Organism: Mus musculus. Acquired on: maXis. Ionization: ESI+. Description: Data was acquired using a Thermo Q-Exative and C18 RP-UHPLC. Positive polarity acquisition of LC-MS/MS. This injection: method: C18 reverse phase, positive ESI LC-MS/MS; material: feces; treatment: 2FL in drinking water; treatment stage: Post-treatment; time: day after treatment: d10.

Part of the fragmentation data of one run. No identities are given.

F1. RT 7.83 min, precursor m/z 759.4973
117.0894   5.1, 447.2913   3.1, 621.4164   3.4, 664.4473   3.6, 665.4322   5.5, 733.4394   3.3, 741.4642   4.0, 755.9745   4.1, 756.4434   3.4, 759.4954   100.0

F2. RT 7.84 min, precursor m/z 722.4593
103.0411   3.4, 117.0906   8.2, 233.1719   4.5, 319.1396   3.3, 435.2208   4.3, 592.3347   3.3, 664.7357   3.4, 693.4543   5.6, 693.9449   4.1, 722.4587   100.0

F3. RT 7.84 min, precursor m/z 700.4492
117.0901   4.2, 233.1708   3.6, 275.1099   2.8, 327.2282   4.4, 333.1606   3.4, 371.2484   2.8, 373.2365   3.1, 664.4413   4.5, 671.9446   6.5, 700.4470   100.0

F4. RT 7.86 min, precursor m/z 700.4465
103.0404   3.2, 117.0935   3.0, 175.1389   2.7, 327.2287   6.0, 333.1512   3.3, 373.2329   6.3, 671.4507   3.7, 671.9423   4.4, 698.9363   2.8, 700.4466   100.0

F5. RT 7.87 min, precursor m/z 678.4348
103.0361   3.4, 117.0905   4.7, 175.0480   2.4, 305.2404   3.8, 348.2893   2.4, 351.2481   3.0, 352.2462   2.8, 649.9347   5.1, 650.4278   3.2, 678.4348   100.0

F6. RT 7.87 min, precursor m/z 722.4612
117.0903   7.1, 240.8889   3.9, 255.1575   3.1, 327.2321   4.6, 373.2304   3.7, 393.1832   3.4, 455.2052   3.0, 639.3888   3.7, 689.4353   4.6, 722.4591   100.0

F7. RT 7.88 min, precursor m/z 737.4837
81.0693   5.0, 86.0968   4.4, 144.0722   4.4, 263.1328   7.0, 349.2411   4.0, 701.3926   4.3, 708.4208   4.0, 734.4792   5.1, 735.9667   4.4, 737.4830   100.0

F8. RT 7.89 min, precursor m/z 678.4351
99.0789   2.0, 117.0900   1.6, 289.1225   1.5, 351.2487   4.1, 405.2081   1.9, 489.2979   1.8, 642.4243   2.3, 649.4283   6.6, 649.9228   2.9, 678.4340   100.0

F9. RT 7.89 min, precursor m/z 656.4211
303.1393   2.1, 361.1853   3.0, 378.3319   2.0, 419.2231   2.3, 596.0618   2.2, 620.4247   2.5, 627.4139   3.3, 627.9222   4.2, 628.4305   2.7, 656.4205   100.0

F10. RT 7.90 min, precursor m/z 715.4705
103.0752   3.5, 108.0858   4.1, 158.1017   3.7, 319.1292   5.6, 327.2329   3.6, 544.1238   3.9, 678.4635   4.2, 712.4582   3.8, 713.4233   4.4, 715.4701   100.0

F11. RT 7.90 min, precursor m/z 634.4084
115.0725   3.5, 117.0888   3.3, 157.1180   2.2, 175.1261   2.6, 301.1450   2.4, 375.1937   2.3, 598.4000   3.7, 605.4071   3.6, 605.9114   3.0, 634.4066   100.0

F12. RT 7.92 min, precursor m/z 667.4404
131.0776   71.4, 347.1665   79.2, 405.2089   69.0, 463.2463   64.9, 522.2930   54.2, 579.3452   100.0, 634.4174   64.9, 637.3739   82.1, 665.4138   56.6, 665.4791   81.5

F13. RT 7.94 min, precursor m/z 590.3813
117.0880   8.7, 173.0914   9.6, 389.2444   7.7, 469.9125   8.3, 532.6950   7.4, 554.3705   66.2, 554.8748   41.1, 555.3706   22.9, 555.8836   12.2, 590.3809   100.0

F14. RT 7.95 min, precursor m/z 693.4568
99.0783   11.2, 216.9462   9.2, 327.1841   9.4, 339.2193   11.4, 343.2155   12.3, 656.4246   24.7, 656.9168   20.2, 657.4256   10.7, 689.9222   9.7, 693.4517   100.0

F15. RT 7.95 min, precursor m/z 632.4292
175.1355   53.4, 233.1751   66.1, 301.1448   100.0, 317.1585   72.0, 375.1948   67.7, 389.2507   51.3, 433.2390   58.7, 605.4096   90.5, 605.9067   70.9, 606.4082   52.4

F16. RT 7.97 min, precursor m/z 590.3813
101.0990   10.6, 108.0838   10.9, 199.1439   10.4, 277.2110   15.9, 331.1940   11.2, 554.3674   57.1, 554.8696   43.6, 555.3727   22.6, 588.4177   20.9, 590.3809   100.0

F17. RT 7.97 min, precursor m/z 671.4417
99.0823   5.4, 261.2298   5.5, 310.1342   6.1, 347.1701   8.1, 634.4081   21.2, 634.9085   23.1, 635.4039   7.0, 635.9374   10.1, 667.4193   6.6, 671.4371   100.0

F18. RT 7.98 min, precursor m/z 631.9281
117.0890   63.8, 158.9674   65.0, 175.1313   61.0, 301.1481   74.6, 549.3315   81.3, 598.4050   52.5, 605.4081   100.0, 605.8923   69.5, 607.4089   52.0, 628.4194   89.8

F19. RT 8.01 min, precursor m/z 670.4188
273.1615   6.3, 545.6929   6.8, 634.4068   21.4, 634.9134   8.7, 635.4099   10.8, 665.2644   6.6, 666.7676   6.4, 667.3959   11.5, 668.4039   7.4, 670.4181   100.0

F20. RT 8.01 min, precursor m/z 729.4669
108.0829   5.2, 119.0981   5.3, 131.0766   6.0, 157.1224   8.1, 325.1451   5.5, 566.7856   5.4, 693.4368   7.8, 693.9585   13.7, 700.9584   6.2, 729.4678   100.0

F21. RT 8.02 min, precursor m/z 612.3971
109.1021   3.8, 135.1159   3.8, 331.2057   2.7, 333.2377   2.9, 447.2580   3.8, 574.3778   3.2, 583.3942   16.5, 583.8947   7.3, 584.4003   4.3, 612.3965   100.0

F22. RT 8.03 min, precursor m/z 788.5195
99.0789   4.5, 133.0854   4.7, 233.1716   7.2, 447.7398   4.2, 475.3043   4.1, 661.4429   4.1, 699.9839   5.2, 751.4813   4.0, 784.9731   6.1, 788.5216   100.0

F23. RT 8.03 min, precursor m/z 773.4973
101.9569   4.4, 108.0905   4.7, 115.0742   6.0, 161.1265   4.5, 217.1348   4.5, 231.0485   4.8, 373.2438   7.8, 389.2602   5.0, 745.0020   5.7, 773.4995   100.0

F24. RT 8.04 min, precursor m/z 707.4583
117.0914   9.4, 131.0721   6.9, 137.1073   5.3, 325.2130   9.1, 645.4914   5.7, 671.4492   7.5, 671.9414   9.9, 704.4476   5.7, 705.4932   12.4, 707.4587   100.0

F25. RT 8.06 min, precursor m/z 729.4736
108.0857   4.4, 117.0904   3.0, 147.0716   2.2, 175.1323   2.6, 291.2144   2.0, 325.2169   2.4, 337.2006   2.4, 565.3184   2.0, 701.4763   2.3, 729.4737   100.0

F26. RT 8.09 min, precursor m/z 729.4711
108.0842   2.1, 157.1216   2.9, 175.1322   3.0, 177.1143   2.0, 233.1764   2.2, 234.1747   2.2, 391.1914   2.9, 421.2451   2.2, 700.4729   3.5, 729.4706   100.0

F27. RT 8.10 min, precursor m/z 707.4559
117.0891   2.3, 157.1098   2.0, 175.1315   1.5, 289.1320   2.6, 371.2363   1.7, 678.4506   3.6, 678.9517   2.0, 679.4509   1.5, 704.4385   1.8, 707.4559   100.0

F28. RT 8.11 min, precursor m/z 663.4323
117.0921   4.0, 157.1225   3.9, 186.1322   2.6, 433.2363   3.7, 627.4165   2.7, 634.4288   3.2, 634.9332   3.0, 635.4485   3.6, 661.4597   3.0, 663.4312   100.0

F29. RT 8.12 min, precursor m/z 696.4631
103.0379   49.8, 303.2302   58.4, 325.2065   100.0, 405.2128   51.8, 463.2513   64.5, 521.2943   94.7, 579.3425   69.4, 637.3768   60.0, 638.3748   66.9, 693.4290   71.0

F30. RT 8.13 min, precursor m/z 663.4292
108.0844   1.7, 117.0922   2.4, 175.1340   1.7, 255.1554   1.5, 337.2636   1.9, 375.1951   1.7, 634.4233   4.3, 634.9230   3.3, 635.4171   1.7, 663.4297   100.0

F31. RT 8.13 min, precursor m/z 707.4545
103.0392   3.1, 115.0743   2.8, 117.0899   2.9, 186.1242   3.5, 678.4546   2.8, 678.9352   2.5, 678.9791   2.6, 679.4551   4.9, 704.4530   2.5, 707.4541   100.0

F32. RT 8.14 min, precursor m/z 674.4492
103.0382   100.0, 233.1751   58.8, 255.1608   49.2, 419.2259   84.6, 477.2670   93.1, 535.3070   88.9, 536.3165   53.5, 593.3565   45.8, 651.3900   51.2, 670.9113   49.6

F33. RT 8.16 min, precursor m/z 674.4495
117.0926   67.8, 477.2610   93.2, 521.3169   46.4, 535.3066   100.0, 593.3604   47.5, 634.9088   71.2, 651.3851   58.8, 652.3998   54.2, 671.4089   55.4, 671.9190   92.1

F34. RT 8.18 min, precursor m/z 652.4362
103.0375   65.2, 117.0924   46.9, 161.0791   78.8, 313.1941   55.1, 375.1992   100.0, 433.2385   77.8, 491.2846   87.9, 549.3217   82.1, 596.3864   51.2, 607.3707   62.3

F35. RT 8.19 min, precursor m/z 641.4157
99.0822   4.0, 111.0719   3.1, 278.9113   3.3, 361.2416   3.9, 389.2261   3.6, 563.3369   3.3, 612.4098   8.5, 612.9182   6.4, 613.4102   3.1, 641.4160   100.0

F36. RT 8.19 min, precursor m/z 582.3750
99.0110   15.4, 117.0889   28.5, 166.0863   14.6, 296.0079   13.7, 301.1420   15.7, 321.2309   13.3, 389.2555   15.0, 513.3151   14.3, 579.6723   13.2, 582.3751   100.0

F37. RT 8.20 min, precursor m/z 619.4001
186.1252   21.0, 300.8851   21.2, 337.2315   37.7, 393.9743   30.1, 455.9857   29.0, 477.9906   24.2, 540.0026   100.0, 583.3896   45.0, 583.8993   42.9, 619.4028   82.6

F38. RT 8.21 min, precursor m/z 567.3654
107.9700   20.0, 117.0932   17.3, 132.9860   16.9, 230.9171   18.2, 295.2012   22.0, 506.3381   25.6, 539.3007   23.1, 553.3257   23.6, 565.3469   22.2, 567.3658   100.0

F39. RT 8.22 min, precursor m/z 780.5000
117.0914   3.3, 175.1295   3.5, 319.1321   4.1, 373.2324   5.0, 664.6687   3.5, 725.4232   3.2, 751.5002   4.3, 751.9901   4.1, 778.5221   3.7, 780.4995   100.0

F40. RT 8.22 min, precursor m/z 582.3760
155.0717   6.9, 158.0916   7.7, 237.0015   7.0, 301.1588   8.5, 322.2261   8.1, 405.2466   8.1, 447.2889   7.5, 528.0419   7.6, 580.3589   12.9, 582.3817   100.0

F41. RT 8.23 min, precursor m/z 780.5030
99.0791   5.0, 117.0918   6.1, 137.1109   3.0, 331.2060   3.1, 368.2049   3.1, 725.4250   4.2, 751.4991   3.7, 751.9993   3.3, 752.5103   4.2, 780.4998   100.0

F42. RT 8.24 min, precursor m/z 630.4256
117.0520   74.6, 117.0914   64.8, 319.1934   62.2, 331.1718   73.5, 389.2121   66.5, 429.2527   59.5, 447.2580   83.8, 505.3014   93.5, 563.3441   100.0, 621.3855   79.4

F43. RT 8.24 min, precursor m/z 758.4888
117.0923   4.0, 175.1328   2.5, 297.1599   2.3, 371.2418   2.3, 391.1846   2.4, 621.4274   2.4, 729.9946   4.0, 730.4990   2.5, 756.4793   2.4, 758.4879   100.0

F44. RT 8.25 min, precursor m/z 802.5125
112.0842   6.7, 117.0920   12.7, 175.1332   7.6, 325.2132   6.5, 389.2425   6.8, 447.2961   7.6, 774.5181   7.7, 799.4887   8.9, 800.4686   6.7, 802.5147   100.0

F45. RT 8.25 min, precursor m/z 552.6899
100.0106   10.5, 101.0611   13.2, 109.0594   11.9, 124.0805   10.8, 278.9053   9.8, 301.1418   10.7, 378.2244   10.5, 505.3348   13.5, 524.3399   10.4, 552.6918   100.0

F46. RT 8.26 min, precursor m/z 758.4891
103.0382   3.7, 117.0916   2.8, 157.1253   1.6, 165.0914   1.8, 175.1340   1.7, 389.2483   2.3, 391.1936   2.9, 681.3988   1.8, 755.4678   2.2, 758.4879   100.0

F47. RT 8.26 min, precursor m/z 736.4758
103.0379   2.0, 117.0890   4.2, 137.1064   2.6, 157.1227   4.8, 175.1345   2.3, 233.1797   2.4, 405.2072   2.2, 707.4640   3.7, 707.9680   2.4, 736.4757   100.0

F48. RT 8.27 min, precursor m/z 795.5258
117.0923   8.6, 233.1743   4.1, 390.2572   4.5, 581.3575   3.5, 758.4822   5.3, 758.9921   3.4, 759.4803   3.8, 791.4914   6.1, 792.0116   3.4, 795.5251   100.0

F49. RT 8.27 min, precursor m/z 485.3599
132.9862   5.2, 177.0872   6.2, 205.1528   5.1, 233.1219   4.7, 300.8864   7.8, 347.1602   5.1, 353.8295   5.7, 403.1368   5.1, 483.3770   10.6, 485.3594   100.0

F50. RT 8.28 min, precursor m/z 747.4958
117.0905   88.6, 158.0754   79.1, 175.1334   57.8, 235.1174   74.4, 331.1263   53.1, 391.1939   100.0, 623.3619   83.9, 681.4059   55.4, 739.4451   60.6, 740.4589   59.2

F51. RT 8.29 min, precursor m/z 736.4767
108.0857   1.4, 115.0753   2.5, 117.0910   1.5, 175.1315   2.3, 186.1260   1.7, 233.1742   1.4, 347.1679   1.3, 707.4700   4.0, 707.9683   2.2, 736.4760   100.0

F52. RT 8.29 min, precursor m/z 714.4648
99.0794   1.8, 108.0849   2.6, 186.1226   1.6, 419.2263   2.1, 535.3120   1.6, 593.3515   1.6, 685.4611   3.0, 685.9600   2.9, 711.4202   1.5, 714.4618   100.0

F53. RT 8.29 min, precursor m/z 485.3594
106.0637   9.4, 173.0627   9.5, 185.1340   8.9, 289.1346   8.7, 300.8864   11.7, 303.8957   9.1, 355.2517   13.1, 434.7259   12.6, 483.3794   13.3, 485.3597   100.0

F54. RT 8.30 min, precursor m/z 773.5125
117.0882   3.8, 173.0967   4.0, 180.0864   4.8, 186.1253   2.9, 389.2954   2.9, 736.4711   5.2, 737.4839   3.1, 770.0008   3.3, 771.0076   4.1, 773.5116   100.0

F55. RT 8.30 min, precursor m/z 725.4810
103.0393   72.0, 117.0916   73.5, 175.1314   86.2, 233.1752   55.4, 314.1989   53.6, 463.2527   100.0, 579.3369   66.8, 695.4190   76.8, 723.4481   64.9, 723.7984   74.9

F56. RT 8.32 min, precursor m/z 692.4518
99.0808   1.5, 108.0851   2.3, 115.0748   1.7, 117.0891   1.6, 137.1402   1.3, 147.0681   1.5, 373.2230   1.4, 663.4484   4.3, 663.9506   1.9, 692.4503   100.0

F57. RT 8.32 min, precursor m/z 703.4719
117.0904   100.0, 175.1306   50.9, 361.1817   84.7, 371.2398   43.8, 419.2232   69.0, 447.2949   49.1, 477.2666   56.0, 593.3533   72.5, 651.3972   60.6, 700.9332   48.1

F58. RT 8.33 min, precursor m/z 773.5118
86.0998   4.4, 117.0930   4.6, 480.2908   4.3, 537.3064   4.5, 703.4273   4.5, 736.4944   5.9, 736.9635   14.6, 769.5113   4.8, 771.4589   4.9, 773.5128   100.0

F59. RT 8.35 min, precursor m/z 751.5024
123.0801   4.7, 157.1057   5.0, 194.1191   4.1, 287.0864   4.0, 507.2636   4.9, 714.4650   12.4, 714.9697   5.9, 715.4660   4.3, 749.5086   12.3, 751.5030   100.0

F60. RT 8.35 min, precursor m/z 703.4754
103.0398   100.0, 117.0911   62.2, 205.1073   54.9, 361.1841   63.7, 362.1905   59.5, 419.2247   90.4, 477.2700   60.3, 593.3573   64.9, 651.3990   65.6, 660.2950   52.3

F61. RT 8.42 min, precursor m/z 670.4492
117.0932   1.7, 233.1756   1.7, 313.2082   1.7, 331.1785   2.6, 389.2206   1.8, 641.4477   5.3, 641.9479   5.3, 642.4465   1.7, 668.4157   1.8, 670.4485   100.0

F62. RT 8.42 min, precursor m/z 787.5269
87.0458   2.5, 103.0404   4.2, 115.0769   3.8, 117.0940   3.8, 176.1358   2.6, 208.1257   2.5, 233.1805   3.0, 739.4484   2.5, 759.0134   5.0, 787.5240   100.0

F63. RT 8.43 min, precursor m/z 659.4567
117.0559   84.3, 233.1825   62.2, 313.1634   68.2, 389.2208   88.6, 389.2551   68.9, 447.2713   100.0, 505.3057   77.1, 563.3442   69.3, 564.3558   52.9, 621.3898   95.4

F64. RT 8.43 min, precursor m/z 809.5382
117.0923   5.3, 175.1382   2.5, 291.2140   2.8, 359.1734   2.7, 505.3403   2.6, 725.4465   3.1, 773.5210   2.9, 806.4960   2.8, 807.4675   2.8, 809.5360   100.0

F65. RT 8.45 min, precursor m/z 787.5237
117.0927   2.7, 255.1693   1.9, 389.2620   2.8, 449.2391   1.9, 506.3472   2.0, 507.2882   2.8, 623.3660   2.8, 758.5112   3.0, 759.0159   1.9, 787.5229   100.0

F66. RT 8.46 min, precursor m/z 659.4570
117.0925   38.9, 271.1589   27.0, 313.1629   34.4, 360.2248   31.1, 389.2229   40.6, 447.2676   100.0, 505.3045   43.1, 563.3455   47.5, 619.3881   30.3, 621.3937   51.7

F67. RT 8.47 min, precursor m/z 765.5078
117.0922   2.3, 132.0748   1.4, 186.1285   2.8, 233.1864   1.3, 347.1683   1.3, 405.2105   1.5, 736.4944   3.2, 737.0165   1.7, 742.8311   1.2, 765.5062   100.0

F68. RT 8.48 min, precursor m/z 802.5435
117.0905   5.1, 118.0994   2.7, 133.0879   2.9, 389.2560   6.7, 595.3892   4.8, 765.5217   2.9, 766.0084   3.8, 770.4890   2.6, 798.9996   3.3, 802.5427   100.0

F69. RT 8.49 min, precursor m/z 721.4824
108.0848   4.5, 115.0758   3.7, 117.0927   4.1, 165.0961   2.7, 175.1355   2.9, 233.1758   4.4, 664.7816   2.9, 692.4827   3.6, 718.4705   3.3, 721.4810   100.0

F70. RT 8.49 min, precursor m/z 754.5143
117.0903   97.6, 175.1359   57.9, 405.2191   67.3, 463.2563   57.6, 521.3022   59.5, 579.3347   93.7, 637.3884   66.5, 695.4282   61.5, 721.4839   100.0, 752.4863   66.1

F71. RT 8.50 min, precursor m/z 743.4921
87.0453   2.9, 108.0846   1.6, 361.1874   1.6, 419.2313   2.0, 477.2733   2.3, 535.3195   2.4, 651.3922   2.2, 714.4835   1.5, 714.9879   2.3, 743.4911   100.0

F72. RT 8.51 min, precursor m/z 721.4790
103.0386   2.2, 115.0764   1.2, 157.1001   1.3, 175.1338   2.4, 233.1723   2.2, 389.2641   1.3, 665.4198   1.4, 692.4764   2.5, 692.9728   2.2, 721.4765   100.0

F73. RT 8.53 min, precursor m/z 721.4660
117.0893   2.6, 317.1559   1.2, 375.1949   1.6, 433.2410   1.4, 549.3160   1.2, 607.3683   1.7, 665.4069   1.3, 692.4668   3.0, 692.9711   3.3, 721.4655   100.0

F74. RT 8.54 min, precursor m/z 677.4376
87.0443   7.3, 117.0904   8.9, 309.2542   9.1, 620.4125   8.8, 641.4328   37.7, 641.9326   19.1, 642.4378   21.3, 674.7847   7.6, 675.4247   8.1, 677.4355   100.0

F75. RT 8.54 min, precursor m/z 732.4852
115.0738   69.8, 131.0711   69.8, 175.1342   100.0, 205.1048   82.8, 420.2274   71.6, 505.3215   77.5, 652.4013   71.0, 699.4445   74.5, 728.7831   72.7, 729.4506   84.6

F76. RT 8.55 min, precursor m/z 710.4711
103.0382   80.0, 117.0913   70.2, 175.1304   52.7, 375.1934   56.0, 389.2401   47.5, 433.2348   100.0, 491.2813   59.4, 549.3211   64.1, 607.3584   96.5, 641.4370   56.0

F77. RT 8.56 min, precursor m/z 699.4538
89.0587   4.6, 117.0530   4.4, 226.9509   6.1, 301.1367   3.9, 331.1722   4.7, 639.4135   7.2, 670.4390   3.6, 670.9550   4.0, 696.7672   4.6, 699.4515   100.0

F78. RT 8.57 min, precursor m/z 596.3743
115.0746   13.1, 175.1276   14.0, 331.2053   20.0, 371.2305   18.7, 389.2469   25.3, 404.2264   17.2, 437.2288   18.3, 462.2770   15.2, 592.3489   13.1, 596.3727   100.0

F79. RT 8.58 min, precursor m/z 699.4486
108.0795   2.0, 115.0744   1.7, 117.0887   2.6, 462.7769   1.8, 639.4176   3.4, 639.7538   2.4, 670.4429   4.0, 670.9522   4.1, 697.3868   1.6, 699.4503   100.0

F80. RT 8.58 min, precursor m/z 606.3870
133.0829   6.1, 221.1402   5.7, 346.1866   6.3, 371.2471   6.6, 389.2430   5.7, 447.2887   5.3, 551.6887   5.3, 581.6948   6.8, 604.7126   5.9, 606.3865   100.0

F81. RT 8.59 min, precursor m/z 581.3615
74.0377   13.2, 155.0281   18.3, 301.1373   18.0, 331.2043   20.0, 364.2214   17.7, 381.2869   13.9, 382.7219   16.9, 498.2970   18.8, 579.3420   23.3, 581.3601   100.0

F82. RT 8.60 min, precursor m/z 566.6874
90.9786   14.2, 131.0045   14.2, 226.9470   16.0, 313.1885   15.5, 319.1324   21.5, 377.1719   28.5, 389.2548   17.5, 505.3304   19.0, 551.3218   17.9, 566.6859   100.0

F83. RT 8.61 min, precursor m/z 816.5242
87.0432   2.7, 99.0783   2.6, 117.0896   3.6, 186.1209   2.3, 187.0958   3.4, 244.1585   3.4, 389.2330   3.1, 810.0848   2.4, 814.5137   3.5, 816.5221   100.0

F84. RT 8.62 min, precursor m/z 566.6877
117.0883   43.1, 158.9619   32.1, 305.1660   16.6, 312.3247   13.5, 313.1973   18.0, 349.1769   14.1, 405.2361   15.4, 447.2876   19.1, 563.3679   21.2, 566.6857   100.0

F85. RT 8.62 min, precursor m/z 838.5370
87.0428   2.9, 117.0885   8.4, 157.1045   4.1, 180.0901   3.1, 725.4196   2.9, 740.4429   3.0, 783.4431   3.3, 809.5302   3.1, 810.0264   3.8, 838.5348   100.0

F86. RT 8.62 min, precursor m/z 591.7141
79.0462   7.8, 117.0899   13.0, 166.0874   13.3, 322.8624   8.3, 331.2056   10.3, 435.2484   9.7, 447.2815   9.7, 495.2924   8.6, 589.3624   8.0, 591.7109   100.0

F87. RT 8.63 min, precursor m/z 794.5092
108.0839   2.6, 117.0888   3.6, 186.1221   2.2, 405.2046   3.0, 447.2839   1.6, 488.3225   1.9, 753.4538   1.9, 791.4951   2.0, 792.1849   1.7, 794.5085   100.0

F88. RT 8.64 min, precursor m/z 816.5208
99.0784   2.9, 108.0832   3.6, 173.1157   3.0, 275.1025   3.1, 449.2267   3.1, 450.2303   3.0, 505.3320   4.3, 739.4335   3.5, 787.5114   4.5, 816.5222   100.0

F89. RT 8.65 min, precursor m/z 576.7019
81.0695   6.9, 108.0861   9.2, 115.0709   6.2, 144.0761   8.2, 331.2146   5.9, 373.2299   5.6, 393.2038   6.4, 476.2985   5.9, 505.3385   6.8, 576.6991   100.0

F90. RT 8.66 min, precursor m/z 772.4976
103.0368   4.0, 117.0904   1.9, 157.1227   1.9, 175.1335   1.7, 389.2467   2.0, 447.2926   2.1, 505.3388   1.7, 743.4855   2.6, 767.4668   1.5, 772.4980   100.0

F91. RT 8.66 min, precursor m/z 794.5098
115.0752   2.3, 117.0891   1.7, 157.1000   1.8, 175.1301   4.8, 215.1372   1.9, 233.1699   1.6, 765.5048   1.9, 766.0050   2.1, 766.4931   2.0, 794.5096   100.0

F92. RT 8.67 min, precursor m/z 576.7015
177.1085   21.0, 197.1133   17.8, 301.1373   23.9, 349.1850   19.9, 389.2437   24.1, 447.2903   24.1, 505.3207   26.1, 563.3869   20.1, 574.0190   18.3, 576.7048   100.0

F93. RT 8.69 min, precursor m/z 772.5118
108.0863   2.4, 175.1329   2.9, 303.1399   1.7, 361.1863   1.9, 743.5112   3.4, 744.0130   2.1, 745.0147   2.2, 747.8198   2.0, 767.4775   1.5, 772.5107   100.0

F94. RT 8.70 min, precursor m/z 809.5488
115.0725   2.8, 117.0922   3.8, 133.0883   2.3, 186.1250   2.8, 389.2567   2.5, 429.2957   2.8, 725.4700   2.2, 806.0138   4.7, 806.5164   2.4, 809.5490   100.0

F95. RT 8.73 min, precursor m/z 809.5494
99.0841   3.0, 117.0938   3.7, 175.1365   3.8, 177.1189   4.4, 389.2544   4.9, 505.3367   3.8, 609.3834   3.2, 677.8569   3.8, 806.5170   2.8, 809.5490   100.0

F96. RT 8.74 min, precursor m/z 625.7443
117.0910   10.7, 157.0993   8.4, 175.1332   8.8, 541.0077   7.8, 571.0422   7.6, 622.0294   8.6, 623.0366   20.9, 623.3784   12.4, 624.0413   10.8, 625.7433   100.0

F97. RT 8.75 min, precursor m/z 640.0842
117.0934   14.6, 144.0811   6.0, 331.2087   4.8, 389.2541   5.6, 505.3394   6.9, 593.3740   8.2, 629.4054   6.5, 637.3912   4.9, 638.0791   5.9, 640.0854   100.0

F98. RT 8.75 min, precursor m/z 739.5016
103.0411   94.7, 115.0724   52.7, 186.1235   58.0, 255.1615   62.9, 389.2437   66.3, 491.2799   100.0, 549.3312   72.7, 607.3777   68.8, 718.4706   83.0, 723.4510   81.0

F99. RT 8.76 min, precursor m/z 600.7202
108.0885   10.9, 117.0902   10.8, 157.1218   9.3, 233.1712   9.2, 389.2459   10.7, 421.2039   10.2, 454.2654   12.8, 505.3371   10.1, 526.3153   10.5, 600.7148   100.0

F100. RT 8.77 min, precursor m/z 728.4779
117.0898   1.8, 157.1197   1.6, 215.1644   1.6, 313.1986   1.5, 563.3529   1.8, 699.4716   3.9, 699.9752   3.0, 703.7812   3.9, 704.1333   1.7, 728.4752   100.0
